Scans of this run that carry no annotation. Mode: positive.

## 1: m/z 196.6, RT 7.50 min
196.9 | 15; 187.6 | 5; 182.4 | 18;
181.4 | 100; 180.4 | 24; 178.7 | 30;
177.0 | 8; 168.7 | 25; 166.6 | 6;
164.8 | 19; 163.7 | 62; 162.3 | 6;
160.6 | 5; 130.9 | 5; 120.0 | 7;
112.8 | 12; 84.5 | 13; 81.0 | 8

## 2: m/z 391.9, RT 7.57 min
278.7 | 94; 260.5 | 33; 259.8 | 6;
259.0 | 3; 245.1 | 4; 166.7 | 53;
149.9 | 6; 148.9 | 100

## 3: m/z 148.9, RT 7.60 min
148.8 | 100; 138.4 | 23; 134.4 | 65;
131.7 | 4; 130.6 | 14; 129.8 | 6;
124.9 | 7; 120.6 | 15; 116.7 | 97;
116.0 | 15; 113.8 | 4; 104.9 | 3

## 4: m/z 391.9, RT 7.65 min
279.6 | 6; 278.6 | 100; 260.3 | 34;
244.7 | 3; 166.7 | 40; 148.9 | 93;
112.5 | 6

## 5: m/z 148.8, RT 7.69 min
148.8 | 75; 138.6 | 25; 134.5 | 84;
133.4 | 11; 129.7 | 47; 121.0 | 31;
120.3 | 75; 119.2 | 9; 116.6 | 100;
115.9 | 79; 114.8 | 10; 113.0 | 53;
104.6 | 10

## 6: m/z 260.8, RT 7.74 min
260.9 | 100; 247.9 | 2; 246.5 | 1;
243.8 | 1; 242.7 | 3; 235.2 | 1;
232.8 | 25; 215.6 | 2; 172.7 | 1;
154.8 | 2; 149.1 | 1; 146.7 | 3;
135.8 | 17; 114.8 | 1

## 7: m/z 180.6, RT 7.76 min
180.7 | 29; 178.9 | 5; 168.2 | 6;
166.6 | 14; 162.7 | 100; 152.7 | 28;
148.5 | 13; 136.6 | 9; 133.7 | 5;
122.8 | 22; 104.5 | 4; 93.7 | 4;
80.6 | 6

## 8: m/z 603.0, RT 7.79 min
603.1 | 100; 586.0 | 10; 521.0 | 5;
504.1 | 11; 463.5 | 3; 456.8 | 6;
406.9 | 94; 360.0 | 18; 260.8 | 11;
243.8 | 36; 232.8 | 4; 226.5 | 6;
225.8 | 4

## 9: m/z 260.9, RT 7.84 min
260.9 | 100; 242.4 | 2; 232.9 | 25;
223.9 | 1; 215.8 | 2; 154.7 | 2;
146.8 | 3; 137.0 | 3; 135.8 | 24

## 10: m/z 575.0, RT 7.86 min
575.2 | 49; 557.0 | 30; 545.3 | 4;
541.8 | 12; 539.9 | 5; 529.2 | 6;
469.9 | 33; 427.9 | 55; 358.9 | 3;
341.6 | 6; 332.1 | 11; 330.9 | 100;
317.7 | 5; 312.9 | 23; 244.8 | 17;
235.0 | 5; 225.7 | 15; 216.9 | 4

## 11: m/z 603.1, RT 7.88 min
603.1 | 100; 586.1 | 5; 585.3 | 8;
504.0 | 11; 486.9 | 4; 457.0 | 6;
422.4 | 3; 406.9 | 93; 359.9 | 8;
342.0 | 4; 260.7 | 14; 243.9 | 37

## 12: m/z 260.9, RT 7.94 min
260.9 | 100; 243.9 | 2; 232.7 | 23;
215.6 | 4; 204.7 | 1; 204.1 | 1;
154.8 | 2; 153.0 | 1; 146.9 | 2;
135.9 | 24

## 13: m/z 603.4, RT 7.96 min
603.1 | 100; 586.1 | 2; 504.0 | 3;
457.0 | 2; 406.9 | 35; 389.7 | 2;
359.7 | 2; 243.9 | 13

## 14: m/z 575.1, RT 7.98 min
575.1 | 58; 559.1 | 4; 558.0 | 14;
557.1 | 26; 556.2 | 4; 471.0 | 5;
470.0 | 56; 428.9 | 8; 427.9 | 47;
401.9 | 4; 332.0 | 4; 330.9 | 100;
313.9 | 4; 312.8 | 7; 244.8 | 5;
225.8 | 10; 216.6 | 5

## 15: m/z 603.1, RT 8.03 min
603.1 | 100; 586.1 | 9; 584.9 | 3;
504.0 | 7; 456.9 | 3; 406.9 | 67;
406.3 | 3; 359.9 | 3; 260.8 | 4;
243.8 | 26; 196.8 | 2

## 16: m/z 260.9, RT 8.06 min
260.9 | 100; 245.2 | 1; 243.8 | 1;
242.8 | 1; 233.8 | 1; 232.8 | 21;
215.5 | 5; 204.5 | 1; 154.8 | 3;
146.8 | 3; 135.9 | 20

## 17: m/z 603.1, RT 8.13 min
603.1 | 100; 586.0 | 9; 585.1 | 2;
503.9 | 9; 474.8 | 2; 456.9 | 4;
407.0 | 64; 359.9 | 7; 260.8 | 4;
243.9 | 23

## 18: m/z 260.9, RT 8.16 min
260.9 | 100; 244.0 | 1; 232.8 | 20;
215.7 | 6; 204.5 | 1; 154.9 | 4;
146.9 | 2; 135.8 | 24

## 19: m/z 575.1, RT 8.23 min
575.1 | 83; 561.0 | 4; 557.0 | 30;
555.4 | 6; 513.0 | 5; 488.1 | 10;
471.0 | 12; 469.9 | 60; 441.1 | 4;
428.8 | 18; 428.0 | 33; 330.9 | 100;
330.1 | 5; 313.1 | 8; 245.7 | 6;
244.7 | 19; 225.9 | 9; 215.8 | 5

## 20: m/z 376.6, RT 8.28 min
358.8 | 62; 345.8 | 17; 341.9 | 27;
323.4 | 100; 306.8 | 68; 295.8 | 36;
292.2 | 69; 278.6 | 7; 261.0 | 59;
205.6 | 9; 172.0 | 33; 168.9 | 24;
163.1 | 45; 117.8 | 14

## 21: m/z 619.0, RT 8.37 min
619.1 | 100; 601.1 | 94; 582.8 | 3;
472.9 | 4; 390.9 | 38; 376.1 | 9;
372.6 | 13; 244.9 | 4; 243.9 | 17;
225.8 | 4

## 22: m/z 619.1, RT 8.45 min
619.1 | 79; 601.1 | 100; 491.1 | 4;
391.0 | 35; 375.8 | 16; 372.8 | 4;
244.0 | 4

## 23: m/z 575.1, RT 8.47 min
575.1 | 72; 573.3 | 6; 558.1 | 9;
557.0 | 31; 489.8 | 9; 470.9 | 4;
470.0 | 44; 441.9 | 8; 428.9 | 5;
428.1 | 47; 331.7 | 11; 330.9 | 100;
244.7 | 15; 243.4 | 5; 234.0 | 6;
225.8 | 20

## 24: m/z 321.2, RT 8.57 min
320.9 | 22; 317.2 | 6; 315.9 | 6;
314.1 | 10; 312.4 | 23; 307.3 | 3;
306.7 | 32; 302.8 | 15; 298.8 | 100;
290.3 | 7; 272.2 | 10; 260.9 | 4;
210.7 | 3; 172.4 | 3

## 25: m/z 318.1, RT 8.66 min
317.9 | 28; 309.7 | 28; 308.5 | 12;
304.2 | 36; 302.9 | 8; 300.4 | 20;
290.7 | 7; 285.9 | 84; 284.9 | 16;
283.6 | 20; 263.6 | 100; 250.6 | 24;
241.8 | 12; 226.2 | 22; 222.9 | 23;
180.7 | 10; 172.8 | 9; 148.1 | 14

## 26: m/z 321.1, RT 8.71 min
321.1 | 9; 314.5 | 11; 313.6 | 13;
312.5 | 35; 307.2 | 11; 306.1 | 5;
301.3 | 7; 298.7 | 100; 293.5 | 6;
278.5 | 5; 276.5 | 4; 255.0 | 13;
244.7 | 6; 242.2 | 3; 135.7 | 6

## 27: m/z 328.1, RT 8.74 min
328.0 | 36; 325.7 | 25; 320.9 | 21;
320.2 | 62; 317.6 | 11; 309.9 | 10;
306.3 | 15; 295.9 | 13; 281.2 | 8;
272.2 | 18; 252.9 | 6; 228.8 | 31;
215.6 | 11; 214.9 | 5; 210.6 | 29;
196.7 | 100; 168.6 | 9; 131.8 | 12

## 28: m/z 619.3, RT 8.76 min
619.1 | 100; 601.1 | 44; 539.2 | 2;
490.8 | 3; 391.0 | 10; 376.0 | 8;
357.7 | 3; 243.8 | 3

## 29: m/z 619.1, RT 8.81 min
619.1 | 88; 601.1 | 100; 600.4 | 4;
599.5 | 4; 491.0 | 7; 391.0 | 35;
376.2 | 5; 375.6 | 7; 372.8 | 5;
243.7 | 8

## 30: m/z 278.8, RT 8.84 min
269.4 | 15; 260.7 | 26; 254.0 | 11;
251.6 | 7; 248.8 | 57; 245.2 | 6;
222.6 | 9; 215.8 | 14; 204.4 | 100;
203.4 | 5; 202.5 | 8; 166.8 | 25;
164.8 | 5; 150.1 | 19; 148.8 | 59;
147.0 | 24; 128.8 | 5; 100.4 | 20

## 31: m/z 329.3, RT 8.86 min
324.1 | 6; 321.6 | 13; 321.0 | 43;
320.3 | 100; 307.4 | 10; 306.3 | 15;
302.3 | 6; 301.4 | 3; 300.7 | 9;
297.0 | 33; 253.0 | 15; 250.5 | 15;
229.5 | 5; 214.8 | 4; 211.4 | 4;
198.1 | 7; 196.8 | 7

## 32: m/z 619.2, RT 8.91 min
619.1 | 100; 610.2 | 7; 601.1 | 97;
532.1 | 4; 490.9 | 7; 472.9 | 5;
390.9 | 25; 376.1 | 15; 243.8 | 6;
226.0 | 3

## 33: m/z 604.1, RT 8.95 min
604.1 | 100; 587.2 | 7; 586.3 | 10;
559.0 | 3; 504.1 | 3; 489.0 | 93;
470.8 | 6; 461.2 | 5; 458.1 | 5;
408.0 | 28; 407.0 | 26; 360.9 | 3;
359.9 | 17; 244.7 | 3; 244.0 | 32;
226.9 | 3

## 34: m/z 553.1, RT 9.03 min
553.0 | 95; 537.0 | 4; 536.0 | 3;
534.9 | 10; 504.8 | 4; 439.9 | 11;
407.2 | 6; 406.6 | 4; 344.0 | 6;
342.9 | 52; 310.8 | 4; 243.9 | 100

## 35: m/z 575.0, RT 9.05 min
575.1 | 46; 558.1 | 29; 557.1 | 8;
509.3 | 7; 471.0 | 11; 470.0 | 38;
452.8 | 9; 442.0 | 10; 429.0 | 7;
428.0 | 51; 342.0 | 11; 330.9 | 100;
323.1 | 5; 312.9 | 8; 244.8 | 20;
225.8 | 16; 216.8 | 8; 197.7 | 7

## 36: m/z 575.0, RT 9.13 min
575.2 | 56; 570.0 | 5; 558.0 | 9;
557.0 | 37; 536.2 | 5; 526.7 | 5;
514.4 | 5; 470.0 | 67; 453.3 | 5;
428.0 | 65; 342.0 | 6; 332.0 | 5;
330.8 | 100; 313.9 | 10; 312.8 | 10;
244.8 | 24; 225.8 | 10; 217.0 | 4

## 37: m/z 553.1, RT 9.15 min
553.0 | 89; 546.3 | 10; 536.8 | 5;
536.1 | 17; 528.0 | 7; 517.6 | 9;
491.9 | 4; 456.0 | 5; 437.1 | 8;
411.3 | 4; 380.3 | 7; 342.9 | 46;
322.0 | 4; 244.9 | 8; 243.9 | 100;
242.7 | 4

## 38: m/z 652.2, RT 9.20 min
652.2 | 8; 635.1 | 49; 634.2 | 100;
617.0 | 19; 598.8 | 5; 487.9 | 4;
427.1 | 22; 418.8 | 7; 408.9 | 4;
339.0 | 3; 313.8 | 41; 278.0 | 4

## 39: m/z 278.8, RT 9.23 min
278.8 | 26; 269.2 | 10; 260.6 | 20;
237.5 | 18; 204.6 | 100; 203.7 | 10;
166.7 | 21; 148.7 | 23; 136.0 | 3

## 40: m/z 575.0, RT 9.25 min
575.0 | 60; 559.4 | 10; 557.0 | 18;
513.2 | 4; 470.0 | 40; 441.9 | 4;
429.1 | 7; 428.0 | 42; 330.9 | 100;
330.3 | 6; 313.8 | 5; 312.7 | 11;
244.7 | 9; 225.7 | 6; 216.7 | 5

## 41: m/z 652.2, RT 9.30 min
652.2 | 5; 635.0 | 20; 634.2 | 100;
619.4 | 3; 617.1 | 33; 590.1 | 5;
487.9 | 4; 436.0 | 3; 426.9 | 24;
418.7 | 4; 314.0 | 56; 313.3 | 3

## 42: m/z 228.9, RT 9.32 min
228.8 | 34; 220.6 | 9; 210.7 | 14;
204.0 | 4; 180.9 | 100

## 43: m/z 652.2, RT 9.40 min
652.2 | 13; 635.0 | 38; 634.2 | 100;
617.1 | 41; 515.9 | 4; 487.9 | 12;
427.0 | 35; 418.7 | 5; 341.1 | 3;
339.0 | 11; 313.8 | 60

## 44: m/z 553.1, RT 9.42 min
553.1 | 71; 536.2 | 5; 535.4 | 8;
534.1 | 5; 524.7 | 4; 514.3 | 5;
504.7 | 3; 439.9 | 14; 409.2 | 6;
407.0 | 7; 379.0 | 4; 342.9 | 52;
310.0 | 4; 243.9 | 100; 226.8 | 4

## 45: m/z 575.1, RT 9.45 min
575.2 | 84; 559.0 | 6; 558.1 | 31;
556.9 | 42; 540.2 | 8; 469.9 | 67;
467.2 | 5; 453.1 | 6; 441.9 | 6;
429.0 | 12; 428.0 | 60; 331.8 | 6;
330.9 | 100; 312.9 | 23; 296.1 | 5;
244.6 | 22; 225.7 | 13; 198.8 | 7

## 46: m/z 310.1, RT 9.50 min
309.9 | 5; 301.5 | 100; 300.2 | 7;
286.1 | 63; 265.2 | 6; 244.7 | 46;
243.9 | 12; 231.2 | 4; 228.7 | 16;
200.6 | 8; 181.6 | 7; 170.1 | 4;
146.8 | 7; 129.9 | 5; 103.7 | 81

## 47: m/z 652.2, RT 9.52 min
652.2 | 5; 635.0 | 30; 634.1 | 100;
617.1 | 34; 487.9 | 7; 427.0 | 18;
313.9 | 53

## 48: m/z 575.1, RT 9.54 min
575.2 | 49; 558.0 | 3; 557.1 | 22;
471.0 | 6; 470.0 | 49; 428.9 | 14;
427.9 | 28; 341.6 | 4; 330.9 | 100;
313.0 | 6; 244.8 | 13; 225.6 | 4

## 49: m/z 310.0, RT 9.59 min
309.7 | 15; 301.5 | 92; 295.1 | 4;
291.6 | 11; 286.1 | 100; 249.8 | 4;
245.0 | 9; 244.2 | 61; 228.8 | 16;
226.1 | 7; 211.6 | 4; 200.8 | 22;
180.9 | 8; 146.8 | 5; 129.9 | 9;
128.7 | 13; 104.4 | 4; 103.6 | 93

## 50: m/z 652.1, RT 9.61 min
635.1 | 32; 634.2 | 100; 617.1 | 44;
599.0 | 10; 427.0 | 32; 313.9 | 46

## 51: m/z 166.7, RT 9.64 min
166.8 | 38; 152.4 | 87; 148.6 | 100;
147.7 | 9; 138.8 | 25; 136.6 | 25;
134.7 | 65; 133.6 | 10; 122.7 | 21;
120.9 | 17; 119.9 | 54; 115.1 | 12;
105.9 | 8; 104.9 | 36

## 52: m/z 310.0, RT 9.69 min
309.8 | 8; 302.0 | 13; 301.3 | 82;
299.8 | 16; 287.4 | 7; 286.1 | 100;
277.4 | 6; 248.6 | 5; 244.3 | 67;
236.9 | 7; 228.5 | 15; 225.9 | 5;
200.7 | 6; 180.9 | 10; 148.0 | 6;
128.9 | 10; 116.6 | 7; 103.7 | 83

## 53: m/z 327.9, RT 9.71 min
328.0 | 13; 318.1 | 13; 309.9 | 10;
309.1 | 19; 292.7 | 3; 228.9 | 5;
214.8 | 46; 210.7 | 100; 196.2 | 5;
182.7 | 14; 117.5 | 4

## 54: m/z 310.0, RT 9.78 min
301.5 | 58; 299.9 | 16; 296.4 | 4;
290.9 | 4; 286.6 | 7; 285.9 | 83;
262.9 | 3; 244.5 | 38; 243.6 | 17;
228.7 | 13; 227.7 | 6; 226.0 | 5;
200.7 | 9; 180.9 | 16; 146.9 | 12;
128.8 | 9; 103.7 | 100; 102.9 | 9

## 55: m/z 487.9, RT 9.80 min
488.1 | 44; 477.9 | 4; 471.0 | 15;
443.0 | 5; 437.7 | 5; 403.5 | 8;
377.8 | 4; 341.9 | 11; 340.9 | 68;
315.9 | 11; 244.9 | 23; 243.9 | 100;
216.7 | 8; 146.8 | 14

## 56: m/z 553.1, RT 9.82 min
553.0 | 100; 536.2 | 13; 533.6 | 4;
528.9 | 3; 501.6 | 3; 496.6 | 4;
489.8 | 7; 464.6 | 3; 440.9 | 6;
440.0 | 5; 424.5 | 6; 406.7 | 8;
344.0 | 4; 342.9 | 53; 310.1 | 4;
243.8 | 82; 226.8 | 3

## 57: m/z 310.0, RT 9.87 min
301.6 | 58; 299.7 | 14; 286.1 | 100;
277.2 | 4; 264.0 | 7; 245.1 | 7;
244.5 | 38; 228.8 | 19; 227.7 | 3;
221.9 | 6; 200.8 | 7; 181.0 | 4;
180.3 | 9; 146.8 | 5; 128.9 | 12;
104.6 | 4; 103.8 | 44; 103.2 | 14

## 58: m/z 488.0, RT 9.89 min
488.0 | 63; 470.9 | 7; 470.0 | 19;
401.5 | 4; 341.8 | 12; 340.9 | 57;
325.9 | 15; 244.8 | 42; 243.9 | 100;
216.7 | 5; 194.4 | 5; 146.7 | 9

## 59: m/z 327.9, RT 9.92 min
327.9 | 9; 317.9 | 3; 309.4 | 20;
214.8 | 30; 210.8 | 100; 196.8 | 3;
182.7 | 12; 113.9 | 5

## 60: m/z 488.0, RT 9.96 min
488.0 | 33; 470.0 | 9; 419.9 | 16;
407.0 | 5; 341.8 | 8; 340.9 | 40;
244.8 | 60; 243.8 | 100; 216.6 | 7;
146.7 | 12

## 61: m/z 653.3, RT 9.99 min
653.2 | 10; 636.1 | 23; 635.2 | 100;
634.1 | 16; 618.1 | 26; 617.1 | 11;
600.3 | 4; 428.0 | 10; 427.2 | 9;
419.7 | 4; 315.0 | 13; 313.9 | 32

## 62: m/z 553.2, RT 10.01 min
553.0 | 100; 548.5 | 2; 536.0 | 8;
510.4 | 2; 496.7 | 2; 440.1 | 5;
407.2 | 5; 344.1 | 4; 342.8 | 25;
244.8 | 3; 243.8 | 59; 210.9 | 2;
196.7 | 5

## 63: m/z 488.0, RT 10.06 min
488.0 | 50; 479.0 | 11; 470.2 | 14;
460.8 | 5; 441.9 | 5; 341.8 | 22;
340.9 | 78; 244.8 | 51; 243.9 | 100;
216.8 | 17; 194.1 | 3; 146.7 | 7

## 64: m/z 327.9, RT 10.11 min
327.9 | 17; 321.4 | 4; 318.0 | 11;
313.1 | 3; 309.5 | 17; 214.9 | 31;
210.7 | 100; 210.1 | 11; 196.5 | 4;
182.7 | 13; 117.6 | 5

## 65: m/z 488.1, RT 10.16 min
488.0 | 12; 479.5 | 4; 470.1 | 13;
465.2 | 16; 436.2 | 8; 415.7 | 4;
350.1 | 11; 341.8 | 26; 340.9 | 63;
244.8 | 71; 243.9 | 100; 225.6 | 4;
216.9 | 5; 146.9 | 14

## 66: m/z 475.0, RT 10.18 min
475.1 | 41; 467.2 | 12; 463.7 | 3;
375.9 | 39; 359.8 | 100; 351.9 | 15;
329.2 | 9; 278.8 | 62; 260.7 | 6;
233.8 | 12; 227.1 | 4; 135.8 | 6

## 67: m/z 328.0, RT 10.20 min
327.9 | 30; 318.5 | 4; 317.8 | 11;
312.9 | 4; 310.2 | 4; 309.6 | 13;
308.2 | 5; 250.6 | 7; 214.8 | 34;
210.7 | 100; 182.8 | 9; 117.8 | 3

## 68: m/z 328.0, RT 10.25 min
327.7 | 24; 326.3 | 4; 321.2 | 7;
312.1 | 4; 310.8 | 9; 309.5 | 5;
272.0 | 5; 256.3 | 5; 250.3 | 4;
244.9 | 6; 214.8 | 31; 210.7 | 100;
208.4 | 4; 182.7 | 13; 117.7 | 5

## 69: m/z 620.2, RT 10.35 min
620.1 | 100; 602.1 | 64; 601.2 | 10;
473.9 | 4; 392.0 | 10; 391.0 | 4;
377.1 | 4; 375.9 | 4; 374.1 | 2;
243.7 | 2

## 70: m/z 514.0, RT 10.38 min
514.0 | 100; 496.0 | 18; 467.9 | 5;
426.8 | 4; 415.0 | 32; 400.9 | 4;
396.9 | 3; 382.9 | 79; 354.8 | 8;
319.7 | 3; 317.7 | 4; 299.8 | 4;
283.8 | 7; 228.9 | 3; 196.7 | 3;
186.6 | 3

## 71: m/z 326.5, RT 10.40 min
317.5 | 20; 316.3 | 31; 314.0 | 14;
311.5 | 16; 309.2 | 23; 308.5 | 100;
295.9 | 11; 293.7 | 25; 287.9 | 26;
282.0 | 11; 271.6 | 17; 269.2 | 87;
250.6 | 22; 248.6 | 11; 224.9 | 8;
210.7 | 23; 197.6 | 9; 125.6 | 9

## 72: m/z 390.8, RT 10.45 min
381.6 | 3; 278.6 | 60; 260.5 | 8;
259.6 | 4; 166.7 | 47; 148.9 | 100;
112.4 | 4

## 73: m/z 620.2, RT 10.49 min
620.1 | 100; 602.2 | 69; 601.2 | 58;
490.9 | 7; 488.9 | 2; 392.1 | 13;
391.1 | 17; 377.1 | 7; 376.1 | 7;
374.1 | 2; 373.0 | 3; 244.0 | 3

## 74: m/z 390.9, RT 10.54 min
382.2 | 5; 278.7 | 75; 260.7 | 4;
259.9 | 12; 166.6 | 43; 148.9 | 100;
112.4 | 5

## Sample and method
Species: Pseudomonas aeruginosa
Instrument: LCQ Advantage
Treatment: taurolithocholic acid (TLCA)
Strain: PA14
Dataset: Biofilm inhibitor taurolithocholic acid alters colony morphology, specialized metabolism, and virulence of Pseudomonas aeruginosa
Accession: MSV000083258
